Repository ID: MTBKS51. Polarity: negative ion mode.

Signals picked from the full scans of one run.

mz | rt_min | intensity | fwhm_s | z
372.890 | 2.27 | 1.4e3 | 3 | -
665.142 | 2.27 | 1.1e3 | 4 | 1
454.003 | 2.27 | 1.0e3 | 4 | 1
374.607 | 2.27 | 9.2e2 | 4 | -
130.035 | 2.27 | 9.0e2 | 4 | 1
373.620 | 2.27 | 9.0e2 | 4 | -
453.011 | 2.27 | 8.9e2 | 4 | -
259.016 | 2.27 | 8.4e2 | 5 | 1
1118.153 | 2.27 | 7.7e2 | 4 | 1
373.269 | 2.27 | 7.6e2 | 4 | -
531.964 | 2.27 | 6.8e2 | 3 | 1
373.830 | 2.27 | 6.3e2 | 4 | -
373.437 | 2.27 | 5.9e2 | 4 | -
372.742 | 2.27 | 5.6e2 | 4 | -
905.011 | 2.27 | 5.0e2 | 3 | 1
241.007 | 2.27 | 4.3e2 | 4 | 1
1198.111 | 2.27 | 4.2e2 | 3 | 1
274.994 | 2.27 | 4.0e2 | 5 | 1
290.990 | 2.27 | 2.8e2 | 5 | -
534.104 | 2.27 | 2.5e2 | 4 | -
320.966 | 2.27 | 2.0e2 | 4 | 1
209.994 | 2.27 | 1.9e2 | 4 | -
1491.203 | 2.27 | 1.8e2 | 3 | -
1571.173 | 2.27 | 1.7e2 | 3 | -
1544.130 | 2.27 | 1.5e2 | 5 | 1
373.673 | 2.27 | 1.3e2 | 5 | -
1135.179 | 2.27 | 1.2e2 | 5 | 1
292.091 | 2.27 | 1.2e2 | 4 | -
1515.168 | 2.27 | 1.1e2 | 5 | 1
1252.037 | 2.27 | 1.0e2 | 4 | 1
1493.196 | 2.27 | 1.0e2 | 3 | -
1653.126 | 2.27 | 9.8e1 | 3 | -
1122.158 | 2.27 | 9.2e1 | 3 | -
373.435 | 2.28 | 6.0e2 | 5 | -
195.037 | 2.28 | 2.0e2 | 4 | -
790.160 | 2.29 | 9.8e1 | 6 | -
1215.132 | 2.29 | 9.7e1 | 5 | -
371.998 | 2.30 | 3.6e3 | 3 | 3
1172.072 | 2.30 | 1.4e3 | 6 | 1
1171.066 | 2.30 | 9.3e2 | 6 | -
